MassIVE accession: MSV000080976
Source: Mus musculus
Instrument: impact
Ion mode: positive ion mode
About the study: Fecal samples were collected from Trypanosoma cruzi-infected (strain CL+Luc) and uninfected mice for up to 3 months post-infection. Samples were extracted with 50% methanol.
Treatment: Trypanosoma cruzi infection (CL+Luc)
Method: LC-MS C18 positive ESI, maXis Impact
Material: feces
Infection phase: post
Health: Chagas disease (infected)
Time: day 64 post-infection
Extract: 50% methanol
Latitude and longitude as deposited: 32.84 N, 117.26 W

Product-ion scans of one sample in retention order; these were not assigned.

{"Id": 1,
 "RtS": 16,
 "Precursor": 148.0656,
 "msms": [
  {"mz": 84.050, "intensity": 1.00},
  {"mz": 84.087, "intensity": 0.49},
  {"mz": 85.036, "intensity": 0.04},
  {"mz": 88.048, "intensity": 0.03},
  {"mz": 102.059, "intensity": 0.07}
]}

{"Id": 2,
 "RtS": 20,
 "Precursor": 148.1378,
 "msms": [
  {"mz": 68.989, "intensity": 0.23},
  {"mz": 84.050, "intensity": 0.91},
  {"mz": 84.087, "intensity": 1.00},
  {"mz": 86.999, "intensity": 0.78},
  {"mz": 100.030, "intensity": 0.20},
  {"mz": 105.008, "intensity": 0.57},
  {"mz": 123.020, "intensity": 0.27},
  {"mz": 128.024, "intensity": 0.31},
  {"mz": 146.035, "intensity": 0.19},
  {"mz": 148.139, "intensity": 0.72}
]}

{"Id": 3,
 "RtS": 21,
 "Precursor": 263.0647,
 "msms": [
  {"mz": 98.981, "intensity": 0.38},
  {"mz": 101.014, "intensity": 0.34},
  {"mz": 119.024, "intensity": 0.54},
  {"mz": 129.008, "intensity": 0.71},
  {"mz": 147.019, "intensity": 1.00},
  {"mz": 155.024, "intensity": 0.25},
  {"mz": 161.034, "intensity": 0.25},
  {"mz": 173.034, "intensity": 0.33},
  {"mz": 190.993, "intensity": 0.29},
  {"mz": 218.988, "intensity": 0.49}
]}

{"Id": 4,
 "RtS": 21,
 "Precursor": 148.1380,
 "msms": [
  {"mz": 68.988, "intensity": 0.19},
  {"mz": 84.050, "intensity": 1.00},
  {"mz": 84.086, "intensity": 0.86},
  {"mz": 86.999, "intensity": 0.86},
  {"mz": 96.995, "intensity": 0.21},
  {"mz": 100.030, "intensity": 0.19},
  {"mz": 105.009, "intensity": 0.88},
  {"mz": 123.018, "intensity": 0.40},
  {"mz": 128.024, "intensity": 0.48},
  {"mz": 148.137, "intensity": 0.54}
]}

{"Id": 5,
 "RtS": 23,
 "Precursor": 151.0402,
 "msms": [
  {"mz": 68.989, "intensity": 0.30},
  {"mz": 82.020, "intensity": 0.19},
  {"mz": 86.999, "intensity": 0.98},
  {"mz": 96.994, "intensity": 0.18},
  {"mz": 100.030, "intensity": 0.24},
  {"mz": 105.009, "intensity": 1.00},
  {"mz": 110.014, "intensity": 0.26},
  {"mz": 123.019, "intensity": 0.42},
  {"mz": 128.024, "intensity": 0.54},
  {"mz": 146.035, "intensity": 0.22}
]}

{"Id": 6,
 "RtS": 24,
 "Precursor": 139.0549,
 "msms": [
  {"mz": 82.047, "intensity": 0.08},
  {"mz": 93.051, "intensity": 1.00},
  {"mz": 94.044, "intensity": 0.08},
  {"mz": 94.057, "intensity": 0.07},
  {"mz": 95.066, "intensity": 0.11},
  {"mz": 110.041, "intensity": 0.15},
  {"mz": 119.039, "intensity": 0.18},
  {"mz": 121.045, "intensity": 0.67},
  {"mz": 137.051, "intensity": 0.34},
  {"mz": 139.056, "intensity": 0.16}
]}

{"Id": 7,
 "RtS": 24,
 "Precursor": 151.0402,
 "msms": [
  {"mz": 68.989, "intensity": 0.28},
  {"mz": 82.020, "intensity": 0.15},
  {"mz": 86.999, "intensity": 0.99},
  {"mz": 96.994, "intensity": 0.18},
  {"mz": 100.029, "intensity": 0.23},
  {"mz": 105.009, "intensity": 1.00},
  {"mz": 110.014, "intensity": 0.23},
  {"mz": 123.019, "intensity": 0.47},
  {"mz": 128.024, "intensity": 0.42},
  {"mz": 146.034, "intensity": 0.22}
]}

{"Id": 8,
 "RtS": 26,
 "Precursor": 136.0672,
 "msms": [
  {"mz": 82.046, "intensity": 0.05},
  {"mz": 91.061, "intensity": 0.06},
  {"mz": 92.029, "intensity": 0.18},
  {"mz": 93.051, "intensity": 0.18},
  {"mz": 94.045, "intensity": 0.16},
  {"mz": 110.041, "intensity": 0.41},
  {"mz": 119.040, "intensity": 1.00},
  {"mz": 120.044, "intensity": 0.08},
  {"mz": 121.044, "intensity": 0.15},
  {"mz": 136.068, "intensity": 0.43}
]}

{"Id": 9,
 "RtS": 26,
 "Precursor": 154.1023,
 "msms": [
  {"mz": 86.999, "intensity": 0.17},
  {"mz": 88.000, "intensity": 0.20},
  {"mz": 88.996, "intensity": 0.24},
  {"mz": 95.066, "intensity": 1.00},
  {"mz": 105.009, "intensity": 0.10},
  {"mz": 106.009, "intensity": 0.10},
  {"mz": 107.007, "intensity": 0.19},
  {"mz": 110.040, "intensity": 0.38},
  {"mz": 123.019, "intensity": 0.09},
  {"mz": 148.033, "intensity": 0.13}
]}

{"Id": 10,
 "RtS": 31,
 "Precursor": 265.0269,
 "msms": [
  {"mz": 98.981, "intensity": 0.97},
  {"mz": 119.025, "intensity": 0.54},
  {"mz": 128.991, "intensity": 0.43},
  {"mz": 129.008, "intensity": 0.56},
  {"mz": 136.067, "intensity": 1.00},
  {"mz": 137.111, "intensity": 0.70},
  {"mz": 147.018, "intensity": 1.00},
  {"mz": 162.997, "intensity": 0.40},
  {"mz": 173.035, "intensity": 0.43},
  {"mz": 221.168, "intensity": 0.59}
]}

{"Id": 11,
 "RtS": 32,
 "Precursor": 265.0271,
 "msms": [
  {"mz": 98.981, "intensity": 0.98},
  {"mz": 110.981, "intensity": 0.48},
  {"mz": 119.024, "intensity": 0.44},
  {"mz": 128.991, "intensity": 0.54},
  {"mz": 129.009, "intensity": 0.54},
  {"mz": 136.066, "intensity": 0.82},
  {"mz": 137.112, "intensity": 0.63},
  {"mz": 147.018, "intensity": 1.00},
  {"mz": 218.988, "intensity": 0.38},
  {"mz": 221.169, "intensity": 0.51}
]}

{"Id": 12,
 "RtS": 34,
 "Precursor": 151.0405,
 "msms": [
  {"mz": 68.989, "intensity": 0.34},
  {"mz": 86.999, "intensity": 1.00},
  {"mz": 96.994, "intensity": 0.17},
  {"mz": 98.981, "intensity": 0.22},
  {"mz": 100.030, "intensity": 0.19},
  {"mz": 105.009, "intensity": 0.92},
  {"mz": 110.014, "intensity": 0.23},
  {"mz": 123.019, "intensity": 0.38},
  {"mz": 128.025, "intensity": 0.58},
  {"mz": 146.036, "intensity": 0.18}
]}

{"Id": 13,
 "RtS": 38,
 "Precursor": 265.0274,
 "msms": [
  {"mz": 98.981, "intensity": 0.41},
  {"mz": 110.981, "intensity": 0.12},
  {"mz": 116.991, "intensity": 0.25},
  {"mz": 128.992, "intensity": 0.16},
  {"mz": 136.067, "intensity": 1.00},
  {"mz": 137.113, "intensity": 0.28},
  {"mz": 150.060, "intensity": 0.11},
  {"mz": 166.077, "intensity": 0.15},
  {"mz": 221.170, "intensity": 0.41},
  {"mz": 246.091, "intensity": 0.11}
]}

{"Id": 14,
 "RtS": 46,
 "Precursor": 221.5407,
 "msms": [
  {"mz": 98.980, "intensity": 0.07},
  {"mz": 106.070, "intensity": 0.04},
  {"mz": 116.054, "intensity": 0.16},
  {"mz": 134.065, "intensity": 0.21},
  {"mz": 144.051, "intensity": 0.17},
  {"mz": 162.026, "intensity": 0.04},
  {"mz": 162.060, "intensity": 1.00},
  {"mz": 163.063, "intensity": 0.05},
  {"mz": 164.039, "intensity": 0.10},
  {"mz": 208.033, "intensity": 0.04}
]}

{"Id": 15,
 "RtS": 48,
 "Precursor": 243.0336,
 "msms": [
  {"mz": 116.054, "intensity": 0.09},
  {"mz": 134.065, "intensity": 0.19},
  {"mz": 144.050, "intensity": 0.13},
  {"mz": 151.063, "intensity": 0.14},
  {"mz": 162.060, "intensity": 1.00},
  {"mz": 163.062, "intensity": 0.11},
  {"mz": 190.021, "intensity": 0.13},
  {"mz": 208.033, "intensity": 0.22},
  {"mz": 226.042, "intensity": 0.16},
  {"mz": 236.027, "intensity": 0.14}
]}

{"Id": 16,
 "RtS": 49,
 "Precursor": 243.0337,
 "msms": [
  {"mz": 134.065, "intensity": 0.35},
  {"mz": 144.049, "intensity": 0.17},
  {"mz": 150.060, "intensity": 0.23},
  {"mz": 151.063, "intensity": 0.18},
  {"mz": 162.060, "intensity": 1.00},
  {"mz": 163.063, "intensity": 0.13},
  {"mz": 190.020, "intensity": 0.16},
  {"mz": 208.033, "intensity": 0.25},
  {"mz": 226.044, "intensity": 0.13},
  {"mz": 236.028, "intensity": 0.14}
]}

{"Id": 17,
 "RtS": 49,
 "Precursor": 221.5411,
 "msms": [
  {"mz": 89.043, "intensity": 0.04},
  {"mz": 98.982, "intensity": 0.06},
  {"mz": 116.055, "intensity": 0.11},
  {"mz": 134.065, "intensity": 0.26},
  {"mz": 144.051, "intensity": 0.19},
  {"mz": 148.043, "intensity": 0.09},
  {"mz": 162.060, "intensity": 1.00},
  {"mz": 163.063, "intensity": 0.05},
  {"mz": 164.039, "intensity": 0.08},
  {"mz": 218.014, "intensity": 0.05}
]}

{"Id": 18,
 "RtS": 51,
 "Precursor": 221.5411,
 "msms": [
  {"mz": 98.982, "intensity": 0.07},
  {"mz": 106.070, "intensity": 0.07},
  {"mz": 107.053, "intensity": 0.11},
  {"mz": 116.055, "intensity": 0.28},
  {"mz": 134.065, "intensity": 0.24},
  {"mz": 136.046, "intensity": 0.07},
  {"mz": 144.050, "intensity": 0.14},
  {"mz": 148.044, "intensity": 0.11},
  {"mz": 162.060, "intensity": 1.00},
  {"mz": 164.039, "intensity": 0.07}
]}

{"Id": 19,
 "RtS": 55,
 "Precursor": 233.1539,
 "msms": [
  {"mz": 74.068, "intensity": 0.40},
  {"mz": 86.100, "intensity": 0.33},
  {"mz": 132.018, "intensity": 0.18},
  {"mz": 132.111, "intensity": 0.21},
  {"mz": 146.069, "intensity": 0.17},
  {"mz": 150.058, "intensity": 0.18},
  {"mz": 169.933, "intensity": 0.22},
  {"mz": 170.965, "intensity": 0.23},
  {"mz": 198.936, "intensity": 0.29},
  {"mz": 216.947, "intensity": 1.00}
]}

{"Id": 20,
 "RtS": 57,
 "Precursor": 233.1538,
 "msms": [
  {"mz": 74.066, "intensity": 0.30},
  {"mz": 84.088, "intensity": 0.26},
  {"mz": 86.104, "intensity": 0.93},
  {"mz": 132.107, "intensity": 0.61},
  {"mz": 148.044, "intensity": 0.20},
  {"mz": 158.930, "intensity": 0.22},
  {"mz": 168.928, "intensity": 0.19},
  {"mz": 186.940, "intensity": 0.27},
  {"mz": 198.935, "intensity": 0.67},
  {"mz": 216.945, "intensity": 1.00}
]}

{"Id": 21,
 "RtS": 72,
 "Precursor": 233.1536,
 "msms": [
  {"mz": 86.102, "intensity": 0.28},
  {"mz": 98.981, "intensity": 0.18},
  {"mz": 132.106, "intensity": 0.21},
  {"mz": 145.068, "intensity": 0.21},
  {"mz": 168.929, "intensity": 0.25},
  {"mz": 185.089, "intensity": 0.18},
  {"mz": 186.940, "intensity": 0.20},
  {"mz": 198.935, "intensity": 0.91},
  {"mz": 203.947, "intensity": 0.23},
  {"mz": 216.945, "intensity": 1.00}
]}

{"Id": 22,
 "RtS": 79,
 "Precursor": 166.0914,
 "msms": [
  {"mz": 84.966, "intensity": 1.00},
  {"mz": 102.975, "intensity": 0.15},
  {"mz": 103.059, "intensity": 0.27},
  {"mz": 105.054, "intensity": 0.07},
  {"mz": 117.059, "intensity": 0.07},
  {"mz": 120.086, "intensity": 0.29},
  {"mz": 128.054, "intensity": 0.05},
  {"mz": 133.984, "intensity": 0.27},
  {"mz": 142.990, "intensity": 0.24},
  {"mz": 163.967, "intensity": 0.07}
]}

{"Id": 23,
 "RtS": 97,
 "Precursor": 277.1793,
 "msms": [
  {"mz": 100.082, "intensity": 0.08},
  {"mz": 118.091, "intensity": 0.09},
  {"mz": 136.080, "intensity": 0.11},
  {"mz": 168.929, "intensity": 0.05},
  {"mz": 198.934, "intensity": 0.07},
  {"mz": 216.946, "intensity": 0.19},
  {"mz": 234.955, "intensity": 1.00},
  {"mz": 235.956, "intensity": 0.18},
  {"mz": 236.957, "intensity": 0.09},
  {"mz": 252.966, "intensity": 0.28}
]}

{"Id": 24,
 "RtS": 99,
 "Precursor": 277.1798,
 "msms": [
  {"mz": 100.082, "intensity": 0.14},
  {"mz": 118.090, "intensity": 0.09},
  {"mz": 136.079, "intensity": 0.07},
  {"mz": 198.934, "intensity": 0.12},
  {"mz": 216.946, "intensity": 0.21},
  {"mz": 234.955, "intensity": 1.00},
  {"mz": 235.956, "intensity": 0.12},
  {"mz": 236.954, "intensity": 0.10},
  {"mz": 252.965, "intensity": 0.24},
  {"mz": 254.961, "intensity": 0.04}
]}

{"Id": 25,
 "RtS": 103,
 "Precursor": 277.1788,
 "msms": [
  {"mz": 82.073, "intensity": 0.05},
  {"mz": 100.082, "intensity": 0.26},
  {"mz": 118.091, "intensity": 0.13},
  {"mz": 136.079, "intensity": 0.07},
  {"mz": 198.935, "intensity": 0.14},
  {"mz": 216.946, "intensity": 0.16},
  {"mz": 234.956, "intensity": 1.00},
  {"mz": 235.955, "intensity": 0.19},
  {"mz": 236.955, "intensity": 0.08},
  {"mz": 252.966, "intensity": 0.24}
]}

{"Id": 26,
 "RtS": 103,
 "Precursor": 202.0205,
 "msms": [
  {"mz": 118.070, "intensity": 0.33},
  {"mz": 140.967, "intensity": 0.14},
  {"mz": 144.086, "intensity": 0.20},
  {"mz": 146.065, "intensity": 0.27},
  {"mz": 156.982, "intensity": 0.18},
  {"mz": 158.975, "intensity": 0.49},
  {"mz": 174.990, "intensity": 0.43},
  {"mz": 176.986, "intensity": 1.00},
  {"mz": 184.975, "intensity": 0.26},
  {"mz": 194.995, "intensity": 0.33}
]}

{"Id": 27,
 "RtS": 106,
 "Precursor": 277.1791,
 "msms": [
  {"mz": 100.081, "intensity": 0.20},
  {"mz": 118.091, "intensity": 0.16},
  {"mz": 136.080, "intensity": 0.07},
  {"mz": 198.936, "intensity": 0.09},
  {"mz": 216.946, "intensity": 0.16},
  {"mz": 234.956, "intensity": 1.00},
  {"mz": 235.956, "intensity": 0.11},
  {"mz": 236.956, "intensity": 0.07},
  {"mz": 252.965, "intensity": 0.21},
  {"mz": 254.964, "intensity": 0.04}
]}

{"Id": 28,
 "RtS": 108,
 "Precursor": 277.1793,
 "msms": [
  {"mz": 84.965, "intensity": 0.05},
  {"mz": 100.081, "intensity": 0.17},
  {"mz": 118.092, "intensity": 0.14},
  {"mz": 136.081, "intensity": 0.09},
  {"mz": 198.936, "intensity": 0.09},
  {"mz": 216.945, "intensity": 0.15},
  {"mz": 234.955, "intensity": 1.00},
  {"mz": 235.955, "intensity": 0.15},
  {"mz": 236.954, "intensity": 0.08},
  {"mz": 252.966, "intensity": 0.26}
]}

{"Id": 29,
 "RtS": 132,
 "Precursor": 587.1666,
 "msms": [
  {"mz": 182.038, "intensity": 0.10},
  {"mz": 191.043, "intensity": 0.17},
  {"mz": 200.049, "intensity": 0.17},
  {"mz": 254.059, "intensity": 0.15},
  {"mz": 263.065, "intensity": 0.67},
  {"mz": 272.070, "intensity": 0.50},
  {"mz": 344.090, "intensity": 1.00},
  {"mz": 425.118, "intensity": 0.39},
  {"mz": 506.141, "intensity": 0.13},
  {"mz": 587.169, "intensity": 0.53}
]}

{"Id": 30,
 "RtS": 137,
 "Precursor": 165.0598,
 "msms": [
  {"mz": 84.965, "intensity": 1.00},
  {"mz": 91.058, "intensity": 0.08},
  {"mz": 102.977, "intensity": 0.17},
  {"mz": 107.058, "intensity": 0.06},
  {"mz": 123.050, "intensity": 0.12},
  {"mz": 124.980, "intensity": 0.07},
  {"mz": 128.057, "intensity": 0.06},
  {"mz": 133.986, "intensity": 0.27},
  {"mz": 142.990, "intensity": 0.19},
  {"mz": 148.044, "intensity": 0.13}
]}

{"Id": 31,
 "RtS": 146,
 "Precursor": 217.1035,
 "msms": [
  {"mz": 84.967, "intensity": 0.07},
  {"mz": 107.054, "intensity": 0.14},
  {"mz": 128.988, "intensity": 0.07},
  {"mz": 143.078, "intensity": 0.11},
  {"mz": 144.086, "intensity": 1.00},
  {"mz": 155.064, "intensity": 0.07},
  {"mz": 158.932, "intensity": 0.09},
  {"mz": 165.011, "intensity": 0.06},
  {"mz": 169.083, "intensity": 0.07},
  {"mz": 194.949, "intensity": 0.09}
]}

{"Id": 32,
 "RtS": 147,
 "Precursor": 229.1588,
 "msms": [
  {"mz": 70.072, "intensity": 0.43},
  {"mz": 72.087, "intensity": 0.11},
  {"mz": 86.103, "intensity": 0.56},
  {"mz": 107.055, "intensity": 0.12},
  {"mz": 116.076, "intensity": 1.00},
  {"mz": 119.093, "intensity": 0.06},
  {"mz": 123.050, "intensity": 0.13},
  {"mz": 149.066, "intensity": 0.34},
  {"mz": 174.986, "intensity": 0.07},
  {"mz": 175.986, "intensity": 0.08}
]}

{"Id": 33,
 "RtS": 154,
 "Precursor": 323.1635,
 "msms": [
  {"mz": 123.096, "intensity": 0.10},
  {"mz": 144.086, "intensity": 1.00},
  {"mz": 145.090, "intensity": 0.16},
  {"mz": 162.059, "intensity": 0.62},
  {"mz": 208.059, "intensity": 0.13},
  {"mz": 210.049, "intensity": 0.09},
  {"mz": 238.005, "intensity": 0.16},
  {"mz": 252.050, "intensity": 0.16},
  {"mz": 282.030, "intensity": 0.20},
  {"mz": 296.031, "intensity": 0.09}
]}

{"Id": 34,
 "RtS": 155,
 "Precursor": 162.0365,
 "msms": [
  {"mz": 79.061, "intensity": 0.06},
  {"mz": 89.044, "intensity": 0.46},
  {"mz": 106.071, "intensity": 0.08},
  {"mz": 107.054, "intensity": 0.12},
  {"mz": 116.055, "intensity": 1.00},
  {"mz": 117.061, "intensity": 0.13},
  {"mz": 133.057, "intensity": 0.09},
  {"mz": 134.065, "intensity": 0.40},
  {"mz": 144.050, "intensity": 0.69},
  {"mz": 145.055, "intensity": 0.11}
]}

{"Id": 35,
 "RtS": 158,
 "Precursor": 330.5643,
 "msms": [
  {"mz": 162.060, "intensity": 1.00},
  {"mz": 163.063, "intensity": 0.09},
  {"mz": 202.022, "intensity": 0.07},
  {"mz": 210.048, "intensity": 0.08},
  {"mz": 220.033, "intensity": 0.09},
  {"mz": 238.043, "intensity": 0.13},
  {"mz": 254.037, "intensity": 0.07},
  {"mz": 256.053, "intensity": 0.14},
  {"mz": 264.022, "intensity": 0.17},
  {"mz": 282.032, "intensity": 0.37}
]}

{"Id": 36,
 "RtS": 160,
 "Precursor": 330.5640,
 "msms": [
  {"mz": 162.060, "intensity": 1.00},
  {"mz": 163.063, "intensity": 0.09},
  {"mz": 202.022, "intensity": 0.07},
  {"mz": 210.048, "intensity": 0.08},
  {"mz": 220.032, "intensity": 0.08},
  {"mz": 238.042, "intensity": 0.13},
  {"mz": 254.037, "intensity": 0.07},
  {"mz": 256.053, "intensity": 0.13},
  {"mz": 264.022, "intensity": 0.16},
  {"mz": 282.032, "intensity": 0.36}
]}

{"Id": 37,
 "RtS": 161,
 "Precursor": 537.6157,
 "msms": [
  {"mz": 162.060, "intensity": 1.00},
  {"mz": 163.063, "intensity": 0.10},
  {"mz": 190.054, "intensity": 0.32},
  {"mz": 208.065, "intensity": 0.49},
  {"mz": 264.022, "intensity": 0.20},
  {"mz": 282.032, "intensity": 0.48},
  {"mz": 300.042, "intensity": 0.08},
  {"mz": 453.063, "intensity": 0.70},
  {"mz": 454.066, "intensity": 0.16},
  {"mz": 471.073, "intensity": 0.20}
]}

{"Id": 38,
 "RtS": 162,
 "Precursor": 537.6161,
 "msms": [
  {"mz": 162.060, "intensity": 1.00},
  {"mz": 163.063, "intensity": 0.10},
  {"mz": 190.054, "intensity": 0.33},
  {"mz": 208.065, "intensity": 0.49},
  {"mz": 264.022, "intensity": 0.20},
  {"mz": 282.032, "intensity": 0.51},
  {"mz": 300.042, "intensity": 0.08},
  {"mz": 453.063, "intensity": 0.66},
  {"mz": 454.066, "intensity": 0.17},
  {"mz": 471.074, "intensity": 0.21}
]}

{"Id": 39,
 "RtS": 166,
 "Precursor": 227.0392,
 "msms": [
  {"mz": 116.054, "intensity": 0.14},
  {"mz": 134.065, "intensity": 0.14},
  {"mz": 144.050, "intensity": 0.23},
  {"mz": 162.060, "intensity": 1.00},
  {"mz": 174.026, "intensity": 0.08},
  {"mz": 192.038, "intensity": 0.11},
  {"mz": 202.022, "intensity": 0.12},
  {"mz": 208.031, "intensity": 0.07},
  {"mz": 210.048, "intensity": 0.24},
  {"mz": 220.031, "intensity": 0.16}
]}

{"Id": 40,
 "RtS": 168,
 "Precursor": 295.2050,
 "msms": [
  {"mz": 102.096, "intensity": 0.13},
  {"mz": 107.054, "intensity": 0.79},
  {"mz": 136.080, "intensity": 0.47},
  {"mz": 161.111, "intensity": 0.15},
  {"mz": 162.060, "intensity": 0.15},
  {"mz": 177.062, "intensity": 0.15},
  {"mz": 206.121, "intensity": 1.00},
  {"mz": 226.050, "intensity": 0.15},
  {"mz": 252.047, "intensity": 0.26},
  {"mz": 278.178, "intensity": 0.52}
]}

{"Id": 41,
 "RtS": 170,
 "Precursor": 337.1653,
 "msms": [
  {"mz": 130.070, "intensity": 0.06},
  {"mz": 162.059, "intensity": 0.19},
  {"mz": 206.124, "intensity": 0.07},
  {"mz": 234.128, "intensity": 1.00},
  {"mz": 235.131, "intensity": 0.17},
  {"mz": 238.045, "intensity": 0.06},
  {"mz": 254.038, "intensity": 0.05},
  {"mz": 264.023, "intensity": 0.07},
  {"mz": 282.031, "intensity": 0.17},
  {"mz": 294.918, "intensity": 0.06}
]}

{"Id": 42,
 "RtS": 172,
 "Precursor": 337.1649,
 "msms": [
  {"mz": 84.087, "intensity": 0.11},
  {"mz": 107.056, "intensity": 0.12},
  {"mz": 162.058, "intensity": 0.14},
  {"mz": 206.121, "intensity": 0.57},
  {"mz": 234.128, "intensity": 1.00},
  {"mz": 235.132, "intensity": 0.09},
  {"mz": 238.047, "intensity": 0.10},
  {"mz": 282.033, "intensity": 0.15},
  {"mz": 294.919, "intensity": 0.10},
  {"mz": 319.205, "intensity": 0.21}
]}

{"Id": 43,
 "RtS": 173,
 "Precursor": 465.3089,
 "msms": [
  {"mz": 100.081, "intensity": 0.28},
  {"mz": 130.092, "intensity": 0.36},
  {"mz": 162.060, "intensity": 0.07},
  {"mz": 171.153, "intensity": 0.43},
  {"mz": 201.167, "intensity": 0.18},
  {"mz": 209.109, "intensity": 0.07},
  {"mz": 237.102, "intensity": 0.12},
  {"mz": 317.259, "intensity": 0.10},
  {"mz": 349.213, "intensity": 0.13},
  {"mz": 465.310, "intensity": 1.00}
]}

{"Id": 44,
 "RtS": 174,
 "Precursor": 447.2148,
 "msms": [
  {"mz": 86.104, "intensity": 0.06},
  {"mz": 145.033, "intensity": 0.36},
  {"mz": 162.059, "intensity": 0.11},
  {"mz": 175.043, "intensity": 0.15},
  {"mz": 177.060, "intensity": 1.00},
  {"mz": 178.063, "intensity": 0.11},
  {"mz": 188.074, "intensity": 0.08},
  {"mz": 282.036, "intensity": 0.10},
  {"mz": 311.089, "intensity": 0.08},
  {"mz": 359.120, "intensity": 0.07}
]}

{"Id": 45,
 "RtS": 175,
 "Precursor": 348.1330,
 "msms": [
  {"mz": 132.049, "intensity": 0.44},
  {"mz": 244.111, "intensity": 0.33},
  {"mz": 248.145, "intensity": 0.13},
  {"mz": 282.006, "intensity": 0.10},
  {"mz": 300.015, "intensity": 0.11},
  {"mz": 328.012, "intensity": 0.10},
  {"mz": 329.116, "intensity": 0.10},
  {"mz": 330.123, "intensity": 1.00},
  {"mz": 331.124, "intensity": 0.14},
  {"mz": 348.134, "intensity": 0.71}
]}

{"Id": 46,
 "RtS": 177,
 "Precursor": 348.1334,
 "msms": [
  {"mz": 132.049, "intensity": 0.67},
  {"mz": 146.064, "intensity": 0.15},
  {"mz": 244.111, "intensity": 0.44},
  {"mz": 248.143, "intensity": 0.21},
  {"mz": 284.020, "intensity": 0.16},
  {"mz": 328.009, "intensity": 0.19},
  {"mz": 329.117, "intensity": 0.17},
  {"mz": 330.023, "intensity": 0.14},
  {"mz": 330.122, "intensity": 1.00},
  {"mz": 348.135, "intensity": 0.88}
]}

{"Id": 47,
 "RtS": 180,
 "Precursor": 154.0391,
 "msms": [
  {"mz": 117.063, "intensity": 0.09},
  {"mz": 128.054, "intensity": 1.00},
  {"mz": 129.053, "intensity": 0.14},
  {"mz": 130.070, "intensity": 0.08},
  {"mz": 132.049, "intensity": 0.08},
  {"mz": 144.047, "intensity": 0.04},
  {"mz": 145.057, "intensity": 0.12},
  {"mz": 146.065, "intensity": 0.84},
  {"mz": 147.069, "intensity": 0.07},
  {"mz": 148.013, "intensity": 0.04}
]}

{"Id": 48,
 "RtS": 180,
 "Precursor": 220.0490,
 "msms": [
  {"mz": 118.071, "intensity": 0.09},
  {"mz": 128.055, "intensity": 0.35},
  {"mz": 129.053, "intensity": 0.07},
  {"mz": 132.049, "intensity": 0.07},
  {"mz": 145.055, "intensity": 0.07},
  {"mz": 146.065, "intensity": 1.00},
  {"mz": 147.067, "intensity": 0.09},
  {"mz": 162.059, "intensity": 0.17},
  {"mz": 184.014, "intensity": 0.08},
  {"mz": 202.023, "intensity": 0.35}
]}

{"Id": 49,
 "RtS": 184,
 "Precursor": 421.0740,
 "msms": [
  {"mz": 214.051, "intensity": 0.11},
  {"mz": 222.046, "intensity": 0.12},
  {"mz": 230.017, "intensity": 0.17},
  {"mz": 230.045, "intensity": 0.12},
  {"mz": 238.043, "intensity": 0.13},
  {"mz": 240.059, "intensity": 0.14},
  {"mz": 248.027, "intensity": 0.47},
  {"mz": 266.037, "intensity": 1.00},
  {"mz": 267.040, "intensity": 0.12},
  {"mz": 284.046, "intensity": 0.11}
]}

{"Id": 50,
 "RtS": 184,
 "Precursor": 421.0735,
 "msms": [
  {"mz": 146.065, "intensity": 0.12},
  {"mz": 214.052, "intensity": 0.12},
  {"mz": 230.017, "intensity": 0.14},
  {"mz": 230.046, "intensity": 0.12},
  {"mz": 238.043, "intensity": 0.17},
  {"mz": 240.058, "intensity": 0.19},
  {"mz": 248.028, "intensity": 0.49},
  {"mz": 266.038, "intensity": 1.00},
  {"mz": 267.042, "intensity": 0.12},
  {"mz": 284.049, "intensity": 0.13}
]}

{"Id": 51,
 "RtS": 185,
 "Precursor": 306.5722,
 "msms": [
  {"mz": 128.055, "intensity": 0.11},
  {"mz": 146.065, "intensity": 1.00},
  {"mz": 147.069, "intensity": 0.12},
  {"mz": 202.022, "intensity": 0.12},
  {"mz": 220.033, "intensity": 0.16},
  {"mz": 222.049, "intensity": 0.12},
  {"mz": 238.042, "intensity": 0.28},
  {"mz": 240.058, "intensity": 0.13},
  {"mz": 248.028, "intensity": 0.18},
  {"mz": 266.037, "intensity": 0.44}
]}

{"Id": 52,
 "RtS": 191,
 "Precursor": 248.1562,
 "msms": [
  {"mz": 84.087, "intensity": 0.13},
  {"mz": 107.054, "intensity": 0.16},
  {"mz": 112.117, "intensity": 0.22},
  {"mz": 113.076, "intensity": 0.13},
  {"mz": 120.062, "intensity": 0.10},
  {"mz": 131.054, "intensity": 0.16},
  {"mz": 155.123, "intensity": 0.65},
  {"mz": 210.072, "intensity": 0.15},
  {"mz": 225.095, "intensity": 1.00},
  {"mz": 226.099, "intensity": 0.18}
]}

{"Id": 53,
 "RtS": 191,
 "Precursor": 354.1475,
 "msms": [
  {"mz": 130.070, "intensity": 0.71},
  {"mz": 134.064, "intensity": 0.36},
  {"mz": 150.059, "intensity": 0.73},
  {"mz": 152.076, "intensity": 1.00},
  {"mz": 163.092, "intensity": 0.50},
  {"mz": 225.091, "intensity": 0.44},
  {"mz": 249.107, "intensity": 0.32},
  {"mz": 267.119, "intensity": 0.26},
  {"mz": 279.118, "intensity": 0.27},
  {"mz": 281.133, "intensity": 0.53}
]}

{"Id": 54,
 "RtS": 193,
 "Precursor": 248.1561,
 "msms": [
  {"mz": 84.087, "intensity": 0.14},
  {"mz": 91.060, "intensity": 0.09},
  {"mz": 107.055, "intensity": 0.12},
  {"mz": 112.117, "intensity": 0.24},
  {"mz": 113.076, "intensity": 0.11},
  {"mz": 131.054, "intensity": 0.12},
  {"mz": 155.123, "intensity": 0.61},
  {"mz": 210.071, "intensity": 0.16},
  {"mz": 225.095, "intensity": 1.00},
  {"mz": 226.098, "intensity": 0.12}
]}

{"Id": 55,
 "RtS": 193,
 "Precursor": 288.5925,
 "msms": [
  {"mz": 107.053, "intensity": 0.20},
  {"mz": 187.015, "intensity": 0.18},
  {"mz": 205.022, "intensity": 0.59},
  {"mz": 206.123, "intensity": 0.21},
  {"mz": 221.014, "intensity": 0.18},
  {"mz": 223.032, "intensity": 1.00},
  {"mz": 239.025, "intensity": 0.38},
  {"mz": 241.043, "intensity": 0.95},
  {"mz": 257.036, "intensity": 0.30},
  {"mz": 287.020, "intensity": 0.50}
]}

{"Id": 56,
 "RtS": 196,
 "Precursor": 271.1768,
 "msms": [
  {"mz": 84.087, "intensity": 0.17},
  {"mz": 107.055, "intensity": 1.00},
  {"mz": 112.117, "intensity": 0.41},
  {"mz": 121.070, "intensity": 0.14},
  {"mz": 135.049, "intensity": 0.18},
  {"mz": 150.073, "intensity": 0.52},
  {"mz": 155.123, "intensity": 0.52},
  {"mz": 163.080, "intensity": 0.20},
  {"mz": 165.096, "intensity": 0.23},
  {"mz": 191.075, "intensity": 0.41}
]}

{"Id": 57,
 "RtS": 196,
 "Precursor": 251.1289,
 "msms": [
  {"mz": 155.123, "intensity": 0.46},
  {"mz": 156.125, "intensity": 0.22},
  {"mz": 187.011, "intensity": 0.26},
  {"mz": 205.022, "intensity": 0.55},
  {"mz": 209.044, "intensity": 0.25},
  {"mz": 223.031, "intensity": 1.00},
  {"mz": 225.096, "intensity": 0.46},
  {"mz": 226.099, "intensity": 0.46},
  {"mz": 234.956, "intensity": 0.20},
  {"mz": 241.042, "intensity": 0.61}
]}

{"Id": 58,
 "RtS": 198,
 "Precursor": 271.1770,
 "msms": [
  {"mz": 84.087, "intensity": 0.15},
  {"mz": 107.055, "intensity": 1.00},
  {"mz": 112.117, "intensity": 0.45},
  {"mz": 135.049, "intensity": 0.22},
  {"mz": 150.072, "intensity": 0.58},
  {"mz": 155.123, "intensity": 0.59},
  {"mz": 163.080, "intensity": 0.29},
  {"mz": 165.095, "intensity": 0.27},
  {"mz": 191.075, "intensity": 0.46},
  {"mz": 206.122, "intensity": 0.12}
]}

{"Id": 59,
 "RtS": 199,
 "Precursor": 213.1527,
 "msms": [
  {"mz": 79.060, "intensity": 0.12},
  {"mz": 83.055, "intensity": 0.06},
  {"mz": 91.060, "intensity": 0.09},
  {"mz": 93.076, "intensity": 0.27},
  {"mz": 105.049, "intensity": 0.05},
  {"mz": 107.091, "intensity": 0.21},
  {"mz": 133.106, "intensity": 0.11},
  {"mz": 135.122, "intensity": 1.00},
  {"mz": 136.126, "intensity": 0.09},
  {"mz": 149.137, "intensity": 0.08}
]}

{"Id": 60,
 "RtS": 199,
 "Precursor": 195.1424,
 "msms": [
  {"mz": 79.060, "intensity": 0.14},
  {"mz": 91.059, "intensity": 0.09},
  {"mz": 93.076, "intensity": 0.19},
  {"mz": 97.069, "intensity": 0.06},
  {"mz": 105.051, "intensity": 0.08},
  {"mz": 105.075, "intensity": 0.12},
  {"mz": 107.090, "intensity": 0.14},
  {"mz": 133.107, "intensity": 0.09},
  {"mz": 135.049, "intensity": 0.13},
  {"mz": 135.122, "intensity": 1.00}
]}
